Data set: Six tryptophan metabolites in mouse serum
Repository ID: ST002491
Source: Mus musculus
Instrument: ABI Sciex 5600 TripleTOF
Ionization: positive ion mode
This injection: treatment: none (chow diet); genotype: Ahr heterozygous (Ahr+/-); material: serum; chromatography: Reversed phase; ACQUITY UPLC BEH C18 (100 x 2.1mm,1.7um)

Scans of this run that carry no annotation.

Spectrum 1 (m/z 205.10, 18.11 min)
<mzs>91.0538 93.0718 105.0632 121.0266 123.0767 123.0815 145.1051 149.0273</mzs>
<intensities>17 51 18 78 100 39 21 76</intensities>

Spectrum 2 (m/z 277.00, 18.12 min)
<mzs>109.0989 123.0401 183.0351</mzs>
<intensities>46 66 100</intensities>

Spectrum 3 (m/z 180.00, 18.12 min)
<mzs>67.0549 81.0673 92.0553 94.0747 108.0766 134.0977 138.1344 152.0628 162.1316 162.1490</mzs>
<intensities>32 71 75 38 20 68 23 24 100 50</intensities>

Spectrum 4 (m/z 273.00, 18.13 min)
<mzs>228.1945 254.8667</mzs>
<intensities>100 59</intensities>

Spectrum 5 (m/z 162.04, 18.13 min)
<mzs>57.9360 67.0527 70.0626 72.0427 73.0275 116.0721 116.0839 120.0864 144.0699</mzs>
<intensities>12 3 12 6 100 40 5 11 6</intensities>

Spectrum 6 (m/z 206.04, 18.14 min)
<mzs>206.1549</mzs>
<intensities>100</intensities>

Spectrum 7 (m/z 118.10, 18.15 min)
<mzs>55.9330 58.0647 59.0725 59.9290 61.9263 61.9330 76.9321</mzs>
<intensities>2 100 31 12 4 4 18</intensities>

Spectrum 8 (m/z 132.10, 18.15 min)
<mzs>62.9283 90.8991 103.9533</mzs>
<intensities>100 6 4</intensities>

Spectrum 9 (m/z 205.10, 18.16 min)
<mzs>55.0168 79.0529 81.0683 115.0588 119.0820 123.0854 149.0182</mzs>
<intensities>10 24 49 29 22 45 100</intensities>

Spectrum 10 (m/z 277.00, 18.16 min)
<mzs>127.8701 152.0625 235.1690</mzs>
<intensities>49 40 100</intensities>

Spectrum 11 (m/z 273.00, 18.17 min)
<mzs>170.9951 183.1212 201.1352 228.2032</mzs>
<intensities>43 45 70 100</intensities>

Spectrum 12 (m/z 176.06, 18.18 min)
<mzs>57.9351 81.0725 92.0585 105.0687 106.0728 118.0738 119.0874 120.0931 131.0797 134.9239 146.0971 148.1190 160.1089</mzs>
<intensities>49 44 47 100 67 53 71 53 56 38 39 40 62</intensities>

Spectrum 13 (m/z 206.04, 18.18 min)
<mzs>56.9668 73.0336 131.0021</mzs>
<intensities>55 100 50</intensities>

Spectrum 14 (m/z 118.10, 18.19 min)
<mzs>55.9339 58.0646 59.0726 59.9292 61.9264 71.9310 72.0793 76.9311 116.0532</mzs>
<intensities>13 100 35 7 11 7 7 14 5</intensities>

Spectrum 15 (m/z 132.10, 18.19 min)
<mzs>61.9253 62.9286 90.9034 90.9381 103.9563</mzs>
<intensities>16 100 30 3 30</intensities>

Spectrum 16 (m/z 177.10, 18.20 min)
<mzs>57.9399 59.9290 65.0367 67.0538 77.0381 91.0523 94.8971 121.0292 135.9266 147.0849 149.0197 161.1089</mzs>
<intensities>2 11 26 7 23 14 50 10 100 15 68 4</intensities>

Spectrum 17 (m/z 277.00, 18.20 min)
<mzs>277.0728 277.1075 277.1201 277.1436 277.1779 277.1869 277.2102</mzs>
<intensities>32 97 29 100 61 41 48</intensities>

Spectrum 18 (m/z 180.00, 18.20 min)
<mzs>66.9548 78.0425 80.0548 91.0536 92.0524 108.0860 136.1226</mzs>
<intensities>28 10 21 11 100 48 14</intensities>

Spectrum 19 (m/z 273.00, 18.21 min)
<mzs>58.0614 125.0973</mzs>
<intensities>68 100</intensities>

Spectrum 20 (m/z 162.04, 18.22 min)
<mzs>57.9353 73.0281 91.0559 98.9683 105.0651 116.0687 120.0825 126.9650 144.0672 146.0972</mzs>
<intensities>7 100 4 4 7 31 19 5 11 5</intensities>

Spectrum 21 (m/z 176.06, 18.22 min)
<mzs>92.0614 92.9003 104.0515 116.0518</mzs>
<intensities>94 31 100 35</intensities>

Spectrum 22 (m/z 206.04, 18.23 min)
<mzs>56.9673 67.0509 73.0288 112.9952 131.0054 191.1446</mzs>
<intensities>49 36 50 62 100 20</intensities>

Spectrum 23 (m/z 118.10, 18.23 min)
<mzs>55.9329 58.0648 58.8949 58.9074 59.0731 59.9291 61.9269 71.9283 72.9350 76.9314</mzs>
<intensities>7 100 3 4 31 13 15 4 12 11</intensities>

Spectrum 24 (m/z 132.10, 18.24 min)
<mzs>61.9285 62.9283 87.9518 90.9031 102.9507 103.9568</mzs>
<intensities>8 100 6 6 9 32</intensities>

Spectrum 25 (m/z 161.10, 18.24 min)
<mzs>65.0446 69.0713 77.0371 79.0572 86.9381 91.0555 91.0634 105.0727 114.9550 115.0504 117.0744 119.0862 133.0654 133.1005 146.0840</mzs>
<intensities>5 16 100 17 6 91 12 49 21 21 21 57 7 78 27</intensities>

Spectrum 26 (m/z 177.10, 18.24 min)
<mzs>57.9310 65.0364 94.8988 119.0814 121.0255 135.1233 135.9225 135.9286 149.0215 161.1135</mzs>
<intensities>5 4 63 7 18 11 13 39 100 21</intensities>

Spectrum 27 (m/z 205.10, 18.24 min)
<mzs>93.0704 123.0817 131.0001 149.0271 205.1020</mzs>
<intensities>15 29 100 10 8</intensities>

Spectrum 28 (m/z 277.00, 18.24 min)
<mzs>81.0693 91.0532 105.0654 111.8734 135.9257 209.0517 259.1240</mzs>
<intensities>77 55 59 30 100 83 46</intensities>

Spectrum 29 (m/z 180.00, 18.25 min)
<mzs>95.0851 108.0869</mzs>
<intensities>100 53</intensities>

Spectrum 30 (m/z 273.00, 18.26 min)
<mzs>73.0294 105.0712 164.8708 228.1956</mzs>
<intensities>12 19 12 100</intensities>

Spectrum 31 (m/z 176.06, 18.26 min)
<mzs>92.0534 93.9002 134.9276 161.1218</mzs>
<intensities>10 72 100 40</intensities>

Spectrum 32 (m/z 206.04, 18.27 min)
<mzs>56.9676 57.0678 67.0533 131.0033 160.0887</mzs>
<intensities>36 12 39 100 40</intensities>

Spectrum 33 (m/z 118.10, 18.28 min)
<mzs>55.9329 56.0487 57.8892 58.0656 58.9416 59.0740 59.9293 61.9276 71.9282 72.9379</mzs>
<intensities>4 3 2 100 3 24 12 4 2 20</intensities>

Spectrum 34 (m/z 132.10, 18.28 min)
<mzs>62.9286 72.9385 90.9022 102.9509 103.9551</mzs>
<intensities>100 16 20 11 30</intensities>

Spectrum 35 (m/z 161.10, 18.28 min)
<mzs>65.0388 77.0351 77.0409 79.0532 91.0555 117.0732 119.0862 128.0570 133.0625 133.1017 145.0772 146.0872</mzs>
<intensities>28 11 22 34 91 55 84 19 100 64 51 21</intensities>

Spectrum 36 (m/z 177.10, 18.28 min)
<mzs>59.9302 91.0531 93.0379 94.9010 94.9091 107.0798 117.0677 121.0292 128.9627 135.9264 135.9419 149.0181 149.0282 159.0821 161.1075</mzs>
<intensities>21 25 4 64 18 4 8 10 17 100 13 26 23 5 5</intensities>

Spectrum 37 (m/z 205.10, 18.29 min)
<mzs>57.0684 71.0807 123.0822 145.0951 149.0255 187.0763</mzs>
<intensities>28 31 50 22 100 75</intensities>

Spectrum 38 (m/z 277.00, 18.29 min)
<mzs>123.1132 150.9623 235.1751</mzs>
<intensities>100 74 92</intensities>

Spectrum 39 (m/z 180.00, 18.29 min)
<mzs>73.0277 96.0878 108.0805 136.0835</mzs>
<intensities>98 28 59 100</intensities>

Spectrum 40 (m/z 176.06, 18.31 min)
<mzs>57.9382 93.8993 133.9269 134.9265 146.0959 160.1086 161.1149</mzs>
<intensities>8 63 12 100 52 68 41</intensities>

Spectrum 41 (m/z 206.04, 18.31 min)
<mzs>67.0505</mzs>
<intensities>100</intensities>

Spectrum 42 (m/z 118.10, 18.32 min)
<mzs>55.9332 58.0654 59.0732 59.9280 59.9333 61.9272 71.9282 71.9323 72.9374 76.9320</mzs>
<intensities>10 100 28 20 4 11 9 3 27 15</intensities>

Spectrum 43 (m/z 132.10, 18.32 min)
<mzs>61.9346 62.9280 73.9363 90.9022 103.9577</mzs>
<intensities>3 100 11 10 18</intensities>

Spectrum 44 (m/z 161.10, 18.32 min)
<mzs>67.0534 89.0370 91.0548 105.0749 118.0638 133.0638 146.0755 161.1008</mzs>
<intensities>15 18 33 35 27 100 57 40</intensities>

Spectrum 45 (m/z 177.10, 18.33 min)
<mzs>57.9297 91.0531 94.8996 107.0846 121.0298 135.9271 149.0241 159.0743</mzs>
<intensities>15 12 100 7 24 98 95 22</intensities>

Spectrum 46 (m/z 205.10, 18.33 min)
<mzs>95.0909 123.0817 135.1139</mzs>
<intensities>32 100 19</intensities>

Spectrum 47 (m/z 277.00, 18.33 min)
<mzs>135.9223 135.9314 199.0409</mzs>
<intensities>100 33 40</intensities>

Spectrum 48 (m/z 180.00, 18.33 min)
<mzs>180.0931 180.1075</mzs>
<intensities>33 100</intensities>

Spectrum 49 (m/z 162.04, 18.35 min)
<mzs>57.9341 58.9436 68.0462 70.0624 72.0490 73.0281 98.9592 116.0716 131.0733 144.0715 146.0939 147.1074</mzs>
<intensities>9 2 2 21 5 100 11 61 13 3 20 7</intensities>

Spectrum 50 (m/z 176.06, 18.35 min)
<mzs>93.9030 118.0670 134.9273 145.1017 146.0887 176.0580</mzs>
<intensities>21 47 100 26 52 57</intensities>

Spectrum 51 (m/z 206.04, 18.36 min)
<mzs>53.0402 59.9285 73.0282</mzs>
<intensities>31 100 37</intensities>

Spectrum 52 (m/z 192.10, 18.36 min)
<mzs>133.0671</mzs>
<intensities>100</intensities>

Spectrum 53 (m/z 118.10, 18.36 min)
<mzs>55.9334 58.0649 59.0720 59.0773 59.9304 61.9280 71.9283 72.9364 76.9310 89.9395</mzs>
<intensities>5 100 23 5 14 10 9 9 20 6</intensities>

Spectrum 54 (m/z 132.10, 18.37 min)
<mzs>61.9287 62.9274 73.9375 90.9017 102.9533 103.9529</mzs>
<intensities>27 100 4 35 14 44</intensities>

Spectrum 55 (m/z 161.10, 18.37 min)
<mzs>55.9356 77.0374 91.0531 119.0799 119.9564 133.0647 133.0744 133.1029 146.0907</mzs>
<intensities>21 40 18 20 40 64 53 11 100</intensities>

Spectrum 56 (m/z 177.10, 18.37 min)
<mzs>59.0466 59.9312 65.0399 69.0325 93.0296 94.8984 94.9048 121.0292 135.9237 135.9376 149.0181 149.0295</mzs>
<intensities>12 8 4 4 15 76 10 32 100 46 71 46</intensities>

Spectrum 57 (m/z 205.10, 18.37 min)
<mzs>95.0851 117.9619 123.0804 149.0231</mzs>
<intensities>38 25 39 100</intensities>

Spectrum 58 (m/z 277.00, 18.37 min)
<mzs>91.0537 217.8658 231.1047</mzs>
<intensities>100 52 80</intensities>

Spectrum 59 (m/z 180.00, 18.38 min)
<mzs>91.0578 108.0803 136.0611</mzs>
<intensities>41 89 100</intensities>

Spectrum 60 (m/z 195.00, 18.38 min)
<mzs>65.0364 77.0386 89.0551 93.0343 95.0484 107.0866 121.0284 123.0754 136.0452 149.0567 163.0733 167.0692</mzs>
<intensities>8 35 8 10 78 6 51 5 11 49 42 100</intensities>
